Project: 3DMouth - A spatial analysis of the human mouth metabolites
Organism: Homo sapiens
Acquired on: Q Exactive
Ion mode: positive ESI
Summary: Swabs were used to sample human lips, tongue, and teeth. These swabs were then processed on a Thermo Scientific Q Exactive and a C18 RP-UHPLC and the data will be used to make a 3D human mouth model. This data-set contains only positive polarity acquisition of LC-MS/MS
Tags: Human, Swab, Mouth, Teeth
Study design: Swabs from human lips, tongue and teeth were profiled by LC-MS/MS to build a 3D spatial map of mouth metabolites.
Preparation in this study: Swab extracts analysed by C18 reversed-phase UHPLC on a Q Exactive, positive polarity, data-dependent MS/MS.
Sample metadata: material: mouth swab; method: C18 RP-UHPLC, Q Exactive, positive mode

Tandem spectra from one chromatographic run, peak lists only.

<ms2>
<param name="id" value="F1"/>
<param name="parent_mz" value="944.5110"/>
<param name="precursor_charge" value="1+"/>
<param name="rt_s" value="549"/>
<mzs>87.0445 89.0602 103.0757 104.0790 115.0755 117.0911 133.0858 147.0471 147.1014 149.0466 167.0553 225.0425 299.0612 300.0614</mzs>
<intensities>5 12 100 4 4 4 6 9 23 6 17 5 18 5</intensities>
</ms2>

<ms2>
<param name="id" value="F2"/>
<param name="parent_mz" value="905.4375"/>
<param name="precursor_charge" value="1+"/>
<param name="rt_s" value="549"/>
<mzs>87.0446 89.0601 91.0579 95.0163 103.0756 104.0790 133.0859 147.0470 147.1013 905.4386</mzs>
<intensities>4 8 2 5 61 4 5 5 13 100</intensities>
</ms2>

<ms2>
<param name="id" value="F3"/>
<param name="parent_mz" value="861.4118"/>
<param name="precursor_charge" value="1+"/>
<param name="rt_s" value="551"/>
<mzs>87.0446 89.0601 91.0580 95.0163 103.0756 104.0789 133.0858 147.0470 147.1014 225.0424 861.4125</mzs>
<intensities>2 6 2 3 44 4 3 4 9 2 100</intensities>
</ms2>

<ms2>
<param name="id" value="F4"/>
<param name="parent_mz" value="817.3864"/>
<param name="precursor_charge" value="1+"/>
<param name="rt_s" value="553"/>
<mzs>87.0445 89.0601 95.0162 103.0756 104.0789 133.0858 147.0471 147.1014 225.0423 299.0614 817.3862</mzs>
<intensities>2 6 4 50 4 4 5 11 3 2 100</intensities>
</ms2>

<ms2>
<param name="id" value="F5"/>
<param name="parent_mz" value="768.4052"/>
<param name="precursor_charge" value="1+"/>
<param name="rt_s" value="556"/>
<mzs>89.0601 103.0757 104.0790 147.0471 147.1014 149.0448 167.0553 191.0731 225.0426 237.0788 299.0612 311.0972</mzs>
<intensities>4 100 5 10 25 5 12 4 5 7 13 5</intensities>
</ms2>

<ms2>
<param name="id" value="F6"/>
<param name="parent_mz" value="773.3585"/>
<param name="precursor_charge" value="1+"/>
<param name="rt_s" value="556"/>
<mzs>87.0445 89.0601 91.0578 95.0163 103.0757 104.0789 133.0858 145.0681 147.0471 147.1014 167.0552 225.0431 299.0612 773.3599</mzs>
<intensities>2 4 2 4 39 2 2 2 4 8 2 2 2 100</intensities>
</ms2>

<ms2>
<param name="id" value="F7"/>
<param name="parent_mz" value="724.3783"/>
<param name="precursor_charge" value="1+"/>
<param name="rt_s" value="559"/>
<mzs>103.0756 104.0789 147.1014 149.0446 167.0552 181.0708 207.0864 225.0425 237.0787 299.0612 311.0972</mzs>
<intensities>100 5 23 4 13 4 6 6 10 12 6</intensities>
</ms2>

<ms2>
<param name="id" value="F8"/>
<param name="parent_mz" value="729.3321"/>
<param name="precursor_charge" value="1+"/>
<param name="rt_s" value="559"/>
<mzs>89.0601 91.0578 95.0163 103.0757 104.0791 133.0858 147.0472 147.1014 729.3334</mzs>
<intensities>2 1 2 20 1 1 2 4 100</intensities>
</ms2>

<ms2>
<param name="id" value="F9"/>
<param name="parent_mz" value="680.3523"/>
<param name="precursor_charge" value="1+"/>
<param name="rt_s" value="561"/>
<mzs>103.0756 104.0789 147.1014 167.0552 181.0708 207.0864 225.0425 237.0788 255.0894 299.0610 311.0973</mzs>
<intensities>100 5 31 10 5 9 5 12 5 10 8</intensities>
</ms2>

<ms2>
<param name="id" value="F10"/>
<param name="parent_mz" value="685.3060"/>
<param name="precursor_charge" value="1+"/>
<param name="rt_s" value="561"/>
<mzs>87.0445 89.0601 91.0578 95.0162 103.0756 104.0789 133.0858 145.0678 147.0470 147.1014 225.0427 309.2785 685.3070</mzs>
<intensities>1 2 1 2 17 1 2 1 2 4 1 1 100</intensities>
</ms2>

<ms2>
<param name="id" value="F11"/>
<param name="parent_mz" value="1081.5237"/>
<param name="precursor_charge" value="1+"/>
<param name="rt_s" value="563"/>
<mzs>87.0446 89.0610 95.0162 103.0756 104.0790 133.0861 147.0471 147.1014 255.2318 309.2840 1081.5236</mzs>
<intensities>4 9 6 100 7 5 6 22 9 5 86</intensities>
</ms2>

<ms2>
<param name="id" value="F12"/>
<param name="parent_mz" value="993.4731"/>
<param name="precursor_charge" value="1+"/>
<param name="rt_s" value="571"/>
<mzs>87.0446 89.0601 95.0163 103.0756 104.0789 133.0857 147.0470 147.1014 225.0421 993.4719</mzs>
<intensities>4 10 7 100 6 5 6 20 5 53</intensities>
</ms2>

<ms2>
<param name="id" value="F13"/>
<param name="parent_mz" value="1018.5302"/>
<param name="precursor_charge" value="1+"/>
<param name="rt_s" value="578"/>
<mzs>87.0445 89.0602 91.0578 103.0757 104.0802 115.0755 117.0913 133.0876 147.0471 147.1014 167.0553 225.0425 239.0947 299.0615</mzs>
<intensities>6 12 7 100 5 5 5 6 10 22 9 5 20 11</intensities>
</ms2>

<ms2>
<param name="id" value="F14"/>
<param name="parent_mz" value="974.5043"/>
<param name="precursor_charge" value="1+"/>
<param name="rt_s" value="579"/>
<mzs>87.0445 89.0602 91.0579 95.0163 103.0757 104.0790 117.0911 133.0859 147.0471 147.1014 167.0553 191.0732 239.0947 299.0612</mzs>
<intensities>5 10 5 4 100 4 4 5 10 25 8 5 18 11</intensities>
</ms2>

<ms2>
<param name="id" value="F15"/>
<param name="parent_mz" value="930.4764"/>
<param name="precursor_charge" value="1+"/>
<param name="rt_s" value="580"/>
<mzs>87.0446 89.0601 91.0578 95.0162 103.0756 104.0789 133.0859 147.0471 147.1013 167.0553 191.0733 225.0426 239.0946 299.0612</mzs>
<intensities>4 9 5 5 100 5 4 10 21 8 5 5 17 11</intensities>
</ms2>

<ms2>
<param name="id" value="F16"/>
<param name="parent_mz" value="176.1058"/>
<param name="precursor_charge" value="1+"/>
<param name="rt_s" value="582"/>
<mzs>82.0531 93.0452 94.0529 95.0608 108.0684 122.0713 134.0712 135.0669 135.0790 136.0741 136.0859 153.0894 161.0820 176.1057</mzs>
<intensities>35 9 17 25 9 8 55 13 100 8 14 7 9 65</intensities>
</ms2>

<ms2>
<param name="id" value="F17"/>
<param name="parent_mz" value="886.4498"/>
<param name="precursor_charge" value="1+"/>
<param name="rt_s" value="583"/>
<mzs>89.0601 91.0578 95.0162 103.0756 104.0790 147.0470 147.1014 167.0552 225.0426 237.0787 239.0946 299.0611</mzs>
<intensities>6 5 5 100 5 12 21 7 4 6 17 11</intensities>
</ms2>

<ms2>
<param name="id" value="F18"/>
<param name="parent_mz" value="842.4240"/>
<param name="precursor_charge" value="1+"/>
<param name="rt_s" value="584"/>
<mzs>89.0602 91.0578 103.0757 104.0789 147.0471 147.1014 167.0553 191.0733 225.0427 237.0789 239.0948 299.0613</mzs>
<intensities>5 4 100 4 9 25 7 4 4 7 13 12</intensities>
</ms2>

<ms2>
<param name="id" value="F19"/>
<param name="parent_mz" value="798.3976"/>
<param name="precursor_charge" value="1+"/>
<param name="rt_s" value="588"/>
<mzs>89.0601 91.0578 103.0757 104.0790 147.1014 167.0553 207.0867 225.0426 237.0789 239.0948 299.0613</mzs>
<intensities>4 5 100 6 25 6 4 5 8 11 10</intensities>
</ms2>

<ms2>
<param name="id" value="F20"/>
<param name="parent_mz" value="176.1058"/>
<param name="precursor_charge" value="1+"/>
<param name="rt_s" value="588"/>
<mzs>82.0531 93.0452 94.0530 95.0608 108.0685 120.0557 122.0714 134.0713 135.0791 136.0741 136.0859 153.0894 161.0819 176.1057</mzs>
<intensities>31 7 18 20 8 6 5 54 100 7 14 7 9 63</intensities>
</ms2>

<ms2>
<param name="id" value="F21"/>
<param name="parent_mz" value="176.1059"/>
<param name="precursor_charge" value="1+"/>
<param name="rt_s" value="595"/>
<mzs>82.0531 93.0452 94.0530 95.0608 108.0685 120.0557 122.0714 134.0713 135.0791 136.0740 136.0857 153.0894 161.0820 176.1057</mzs>
<intensities>37 9 20 25 10 8 6 60 100 6 12 6 9 62</intensities>
</ms2>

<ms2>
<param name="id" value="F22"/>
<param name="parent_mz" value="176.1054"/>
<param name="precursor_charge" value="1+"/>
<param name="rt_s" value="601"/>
<mzs>82.0530 93.0451 94.0529 95.0608 108.0684 120.0557 122.0713 134.0712 135.0790 136.0741 136.0860 153.0894 161.0819 176.1057</mzs>
<intensities>32 9 20 22 9 7 7 58 100 7 15 7 8 57</intensities>
</ms2>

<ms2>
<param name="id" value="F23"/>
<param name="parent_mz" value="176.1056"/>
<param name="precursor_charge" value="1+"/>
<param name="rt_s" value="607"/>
<mzs>82.0531 93.0452 94.0530 95.0608 108.0684 120.0558 122.0714 134.0712 135.0791 136.0741 136.0859 153.0895 161.0819 176.1057</mzs>
<intensities>31 8 17 22 9 6 7 55 100 7 13 7 7 59</intensities>
</ms2>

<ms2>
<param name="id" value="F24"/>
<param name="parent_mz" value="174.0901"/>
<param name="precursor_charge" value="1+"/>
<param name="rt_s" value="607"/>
<mzs>82.0531 92.0373 93.0452 94.0530 95.0607 111.0555 128.1434 132.0557 133.0635 134.0714 135.0790 147.0790 148.0869 174.0900</mzs>
<intensities>22 61 16 16 11 9 27 10 52 60 94 10 10 100</intensities>
</ms2>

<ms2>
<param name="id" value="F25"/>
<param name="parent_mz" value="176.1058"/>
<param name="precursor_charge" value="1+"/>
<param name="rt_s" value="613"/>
<mzs>82.0530 93.0452 94.0529 95.0608 108.0684 120.0556 122.0713 134.0712 135.0790 136.0739 136.0855 153.0895 161.0819 176.1056</mzs>
<intensities>34 10 22 21 11 7 5 62 100 5 10 6 8 56</intensities>
</ms2>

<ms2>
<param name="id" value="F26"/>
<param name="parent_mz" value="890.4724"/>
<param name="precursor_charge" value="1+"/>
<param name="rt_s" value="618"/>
<mzs>87.0446 89.0602 91.0579 95.0163 103.0757 104.0801 133.0861 147.0470 147.1015 225.0465 299.0630</mzs>
<intensities>4 12 5 8 100 7 6 9 19 5 4</intensities>
</ms2>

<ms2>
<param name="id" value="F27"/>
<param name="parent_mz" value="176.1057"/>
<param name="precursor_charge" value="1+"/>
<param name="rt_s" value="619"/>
<mzs>82.0531 93.0451 94.0530 95.0608 108.0684 120.0557 134.0712 135.0791 136.0741 136.0858 137.0821 153.0895 161.0819 176.1057</mzs>
<intensities>27 7 16 19 8 6 53 100 6 12 5 8 7 58</intensities>
</ms2>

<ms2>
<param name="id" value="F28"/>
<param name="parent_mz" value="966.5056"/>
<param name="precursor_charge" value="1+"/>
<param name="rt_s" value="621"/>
<mzs>87.0445 89.0602 95.0163 103.0756 104.0791 133.0876 147.0473 147.1013 225.0421 299.0669</mzs>
<intensities>5 10 7 100 5 7 5 20 4 5</intensities>
</ms2>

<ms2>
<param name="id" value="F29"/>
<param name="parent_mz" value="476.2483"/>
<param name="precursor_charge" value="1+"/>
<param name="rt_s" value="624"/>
<mzs>111.0452 155.0700 173.0809 200.2370 201.2406 217.1102 389.1886 433.2059 434.2173</mzs>
<intensities>6 72 19 100 22 15 15 53 13</intensities>
</ms2>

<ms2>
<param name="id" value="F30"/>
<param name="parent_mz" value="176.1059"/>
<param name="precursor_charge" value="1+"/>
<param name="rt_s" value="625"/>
<mzs>82.0530 93.0452 94.0529 95.0608 108.0684 120.0556 122.0714 134.0712 135.0790 136.0741 136.0859 153.0894 161.0818 176.1056</mzs>
<intensities>31 8 18 20 8 6 6 54 100 6 12 8 9 65</intensities>
</ms2>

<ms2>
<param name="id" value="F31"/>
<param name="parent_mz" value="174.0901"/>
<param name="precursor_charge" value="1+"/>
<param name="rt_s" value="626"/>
<mzs>82.0530 92.0373 93.0451 94.0529 95.0607 111.0555 128.1433 132.0556 133.0634 134.0713 135.0789 147.0789 148.0866 174.0899</mzs>
<intensities>26 56 15 16 12 8 31 10 46 63 100 8 9 97</intensities>
</ms2>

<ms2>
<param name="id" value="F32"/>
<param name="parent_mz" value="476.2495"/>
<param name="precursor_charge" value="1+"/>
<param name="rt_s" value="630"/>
<mzs>111.0446 155.0701 173.0829 200.2370 201.2404 217.1100 389.1874 433.2066 434.2184</mzs>
<intensities>9 84 14 100 25 15 5 53 16</intensities>
</ms2>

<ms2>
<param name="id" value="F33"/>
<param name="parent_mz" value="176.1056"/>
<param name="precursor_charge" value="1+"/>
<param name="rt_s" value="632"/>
<mzs>82.0531 93.0452 94.0530 95.0608 108.0684 120.0557 122.0714 134.0712 135.0791 136.0743 136.0862 153.0894 161.0820 176.1058</mzs>
<intensities>35 10 17 24 9 7 6 60 100 9 14 7 9 59</intensities>
</ms2>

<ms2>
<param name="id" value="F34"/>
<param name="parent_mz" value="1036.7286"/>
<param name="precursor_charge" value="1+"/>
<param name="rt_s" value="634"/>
<mzs>87.0453 89.0602 95.0162 103.0756 133.0858 147.1014 225.0463 253.2156 255.2315 281.2523 307.2685 309.2783 310.2823 1036.7332</mzs>
<intensities>6 14 7 100 6 17 6 28 20 7 5 28 6 19</intensities>
</ms2>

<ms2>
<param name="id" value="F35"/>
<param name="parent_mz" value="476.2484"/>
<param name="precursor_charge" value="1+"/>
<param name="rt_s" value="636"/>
<mzs>111.0453 155.0702 156.0754 173.0833 200.2372 201.2437 217.1102 389.1862 433.2063 434.2185</mzs>
<intensities>12 73 5 19 100 27 14 10 51 16</intensities>
</ms2>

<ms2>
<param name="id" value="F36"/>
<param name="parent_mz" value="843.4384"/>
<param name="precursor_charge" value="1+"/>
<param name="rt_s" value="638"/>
<mzs>89.0602 91.0578 95.0164 103.0757 104.0802 133.0875 147.0473 147.1014 225.0426</mzs>
<intensities>11 5 6 100 7 6 6 20 5</intensities>
</ms2>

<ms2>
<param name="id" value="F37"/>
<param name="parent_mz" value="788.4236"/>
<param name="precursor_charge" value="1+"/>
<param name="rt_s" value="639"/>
<mzs>87.0455 89.0601 91.0580 95.0163 103.0757 104.0802 133.0875 147.0473 147.1014 225.0424 299.0663</mzs>
<intensities>4 15 6 8 100 5 8 9 19 7 5</intensities>
</ms2>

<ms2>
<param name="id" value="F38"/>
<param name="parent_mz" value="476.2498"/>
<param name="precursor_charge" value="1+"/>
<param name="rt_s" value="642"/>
<mzs>83.0505 111.0454 155.0701 173.0834 200.2370 201.2407 217.1102 389.1872 433.2069 434.2100</mzs>
<intensities>5 11 79 18 100 20 15 13 60 19</intensities>
</ms2>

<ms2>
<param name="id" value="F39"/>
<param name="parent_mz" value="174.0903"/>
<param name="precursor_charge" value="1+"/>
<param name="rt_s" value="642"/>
<mzs>82.0531 92.0373 93.0453 94.0529 95.0607 107.0607 108.0684 128.1434 132.0556 133.0634 134.0713 135.0790 148.0867 174.0900</mzs>
<intensities>27 51 14 15 13 8 9 28 9 40 66 100 11 89</intensities>
</ms2>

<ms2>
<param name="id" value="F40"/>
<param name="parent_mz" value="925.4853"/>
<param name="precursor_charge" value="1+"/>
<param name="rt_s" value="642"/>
<mzs>89.0602 91.0579 95.0163 103.0757 104.0802 133.0877 147.0473 147.1015 225.0426 299.0621</mzs>
<intensities>11 5 7 100 6 6 8 19 7 6</intensities>
</ms2>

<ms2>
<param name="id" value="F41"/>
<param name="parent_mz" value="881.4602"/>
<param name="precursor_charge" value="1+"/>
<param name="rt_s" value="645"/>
<mzs>89.0602 91.0579 95.0163 103.0757 104.0803 133.0860 147.0490 147.1015 225.0463 299.0622</mzs>
<intensities>10 5 7 100 6 5 8 17 6 5</intensities>
</ms2>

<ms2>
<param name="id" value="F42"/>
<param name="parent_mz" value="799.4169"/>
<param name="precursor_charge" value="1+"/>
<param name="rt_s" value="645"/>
<mzs>89.0611 95.0163 103.0757 104.0793 133.0875 147.0490 147.1014 225.0464 309.2833</mzs>
<intensities>10 7 100 6 4 6 18 5 5</intensities>
</ms2>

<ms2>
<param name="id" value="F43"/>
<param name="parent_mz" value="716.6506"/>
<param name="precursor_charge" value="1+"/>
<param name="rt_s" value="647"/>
<mzs>83.0868 87.0451 89.0603 95.0865 97.1021 103.0756 109.1021 133.0878 147.1029 255.2342 281.2472 282.2550 309.2783 310.2837</mzs>
<intensities>5 6 23 5 4 66 5 16 7 10 97 15 100 22</intensities>
</ms2>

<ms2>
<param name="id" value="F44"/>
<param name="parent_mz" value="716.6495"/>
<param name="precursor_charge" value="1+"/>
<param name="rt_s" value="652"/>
<mzs>81.0711 89.0610 90.9775 95.0866 103.0758 133.0872 147.1021 167.0574 281.2471 282.2533 283.2669 309.2782 310.2867 623.3375</mzs>
<intensities>8 26 6 7 86 17 14 6 87 9 6 100 11 6</intensities>
</ms2>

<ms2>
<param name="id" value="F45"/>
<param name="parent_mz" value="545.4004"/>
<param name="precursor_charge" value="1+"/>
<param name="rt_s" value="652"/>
<mzs>200.2370 201.2405 270.3150 271.3235</mzs>
<intensities>100 16 25 5</intensities>
</ms2>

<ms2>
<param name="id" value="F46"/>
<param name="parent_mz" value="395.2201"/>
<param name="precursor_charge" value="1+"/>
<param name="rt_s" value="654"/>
<mzs>116.9720 116.9859 130.1607 158.9957 173.0106 174.9899 177.0079 187.0287 189.0054 191.0239 331.1771 333.1729 349.1883 351.1834</mzs>
<intensities>34 22 24 29 44 67 41 24 71 22 100 37 72 32</intensities>
</ms2>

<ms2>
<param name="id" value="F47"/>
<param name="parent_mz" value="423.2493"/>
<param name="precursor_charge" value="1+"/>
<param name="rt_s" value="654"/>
<mzs>116.9733 116.9861 158.9969 173.0105 174.9899 177.0056 185.0129 189.0057 203.0236 341.2039 359.2083 360.2177 361.2101 377.2261</mzs>
<intensities>37 28 36 59 83 50 26 79 35 28 100 24 25 70</intensities>
</ms2>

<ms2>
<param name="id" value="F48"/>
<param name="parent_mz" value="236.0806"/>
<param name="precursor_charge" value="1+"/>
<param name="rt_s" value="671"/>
<mzs>84.9602 111.0443 155.0700 163.0276 169.9326 173.0831 183.9118 193.0970 201.9224 203.9413 213.9223 214.0851 231.9330 236.0801</mzs>
<intensities>11 11 37 20 27 11 24 10 22 21 100 16 15 57</intensities>
</ms2>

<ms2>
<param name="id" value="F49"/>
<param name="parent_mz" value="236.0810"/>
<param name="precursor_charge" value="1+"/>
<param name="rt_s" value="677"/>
<mzs>113.9640 155.0723 163.0281 169.9326 173.0814 183.9122 201.9224 203.9383 213.9224 214.0858 214.9266 219.9366 231.9330 236.0801</mzs>
<intensities>10 23 9 25 9 19 20 20 100 9 9 10 17 31</intensities>
</ms2>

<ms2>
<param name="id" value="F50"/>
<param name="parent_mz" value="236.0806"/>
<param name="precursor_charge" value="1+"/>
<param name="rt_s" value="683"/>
<mzs>155.0701 163.0280 169.9326 173.0833 183.9120 185.9279 201.9223 203.9381 213.9224 214.0860 214.9269 219.9327 231.9366 236.0805</mzs>
<intensities>22 9 28 9 19 7 23 19 100 7 7 8 17 20</intensities>
</ms2>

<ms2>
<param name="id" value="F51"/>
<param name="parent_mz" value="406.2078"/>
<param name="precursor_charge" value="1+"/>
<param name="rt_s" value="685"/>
<mzs>83.0504 111.0450 155.0701 156.0754 173.0809 217.1102 261.1377 300.2477 334.8118 348.3481 356.4230 389.1800 390.1915</mzs>
<intensities>4 8 100 6 32 21 5 4 6 4 5 99 19</intensities>
</ms2>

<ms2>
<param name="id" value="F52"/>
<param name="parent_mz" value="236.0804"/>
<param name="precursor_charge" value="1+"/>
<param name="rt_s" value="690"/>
<mzs>155.0701 163.0301 169.9326 173.0806 183.9122 185.9278 201.9227 203.9382 213.9224 214.0891 214.9231 219.9331 231.9329 236.0802</mzs>
<intensities>17 7 22 7 18 6 19 22 100 6 8 9 20 19</intensities>
</ms2>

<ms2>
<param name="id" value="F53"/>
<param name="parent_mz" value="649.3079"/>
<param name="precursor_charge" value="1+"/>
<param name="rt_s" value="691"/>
<mzs>111.0452 127.0764 155.0700 171.1162 173.0828 176.8053 217.1100 505.1313 643.1677 649.3109</mzs>
<intensities>8 6 100 6 29 6 27 7 7 21</intensities>
</ms2>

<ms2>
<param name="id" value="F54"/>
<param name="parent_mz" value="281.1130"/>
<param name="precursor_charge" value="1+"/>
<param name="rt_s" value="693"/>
<mzs>89.0603 107.0718 175.0525 193.0975 208.8831 219.0763 220.0817 226.8968 231.9031 236.8779 237.0874 241.8864 253.8853 259.8991</mzs>
<intensities>26 23 15 24 19 100 12 15 24 25 34 14 25 25</intensities>
</ms2>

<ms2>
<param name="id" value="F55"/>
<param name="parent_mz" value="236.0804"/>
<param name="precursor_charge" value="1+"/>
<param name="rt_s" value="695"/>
<mzs>155.0723 163.0279 169.9327 173.0807 183.9120 185.9305 201.9256 203.9382 213.9224 214.0856 214.9235 219.9329 231.9332 236.0804</mzs>
<intensities>20 9 26 7 19 4 21 23 100 7 8 8 17 19</intensities>
</ms2>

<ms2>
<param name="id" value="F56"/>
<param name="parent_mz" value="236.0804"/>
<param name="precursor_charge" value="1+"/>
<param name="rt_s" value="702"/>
<mzs>111.0445 155.0723 163.0300 169.9328 173.0809 183.9121 201.9258 203.9382 213.9224 214.0856 214.9268 219.9367 231.9330 236.0803</mzs>
<intensities>6 18 7 26 7 18 24 21 100 7 10 9 17 24</intensities>
</ms2>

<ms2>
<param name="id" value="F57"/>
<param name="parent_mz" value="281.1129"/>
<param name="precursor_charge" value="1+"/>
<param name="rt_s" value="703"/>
<mzs>89.0602 107.0705 175.0527 193.0968 208.8858 219.0763 220.0838 226.8968 231.9029 236.8808 237.0869 241.8857 253.8850 259.8984</mzs>
<intensities>30 26 16 25 10 100 15 7 18 6 29 6 19 6</intensities>
</ms2>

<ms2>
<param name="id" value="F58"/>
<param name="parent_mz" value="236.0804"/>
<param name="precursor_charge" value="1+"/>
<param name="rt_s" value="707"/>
<mzs>111.0456 155.0700 163.0278 169.9328 173.0832 183.9120 201.9258 203.9383 213.9224 214.0854 214.9266 219.9338 231.9328 236.0804</mzs>
<intensities>5 17 9 26 5 18 20 18 100 7 7 6 16 24</intensities>
</ms2>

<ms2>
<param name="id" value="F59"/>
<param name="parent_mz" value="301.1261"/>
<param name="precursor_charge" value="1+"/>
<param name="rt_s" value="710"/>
<mzs>84.9612 155.1240 195.8974 206.8901 224.8999 251.8890 254.8510 254.8923 277.8671 278.8738 301.1259</mzs>
<intensities>5 4 6 6 10 25 17 7 7 5 100</intensities>
</ms2>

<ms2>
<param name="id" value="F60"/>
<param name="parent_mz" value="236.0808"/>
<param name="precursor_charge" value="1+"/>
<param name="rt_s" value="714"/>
<mzs>111.0445 155.0703 163.0276 169.9328 173.0808 183.9120 185.9277 201.9224 203.9382 213.9225 214.9265 219.9334 231.9328 236.0802</mzs>
<intensities>7 23 8 25 9 24 6 19 20 100 8 9 14 28</intensities>
</ms2>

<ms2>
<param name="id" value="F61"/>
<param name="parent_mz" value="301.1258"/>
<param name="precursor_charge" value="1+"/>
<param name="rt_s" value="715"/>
<mzs>139.9402 155.0711 157.0911 251.8885 254.8508 254.8900 256.8552 268.8543 272.8609 277.8674 301.1255</mzs>
<intensities>5 5 5 20 9 6 5 6 5 5 100</intensities>
</ms2>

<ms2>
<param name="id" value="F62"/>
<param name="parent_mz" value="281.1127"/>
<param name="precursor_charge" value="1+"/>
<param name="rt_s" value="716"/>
<mzs>89.0601 107.0718 147.0567 175.0527 193.0974 208.8853 219.0760 220.0817 231.9019 236.8821 237.0868 239.0920 253.8847 259.8971</mzs>
<intensities>33 36 7 17 23 5 100 6 14 16 32 5 14 6</intensities>
</ms2>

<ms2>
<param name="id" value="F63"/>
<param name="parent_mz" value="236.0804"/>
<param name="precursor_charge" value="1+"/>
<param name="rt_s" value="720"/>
<mzs>155.0701 163.0277 169.9326 173.0814 183.9122 185.9303 201.9226 203.9385 213.9225 214.0888 214.9273 219.9330 231.9329 236.0801</mzs>
<intensities>19 10 27 10 16 6 21 22 100 6 9 10 18 28</intensities>
</ms2>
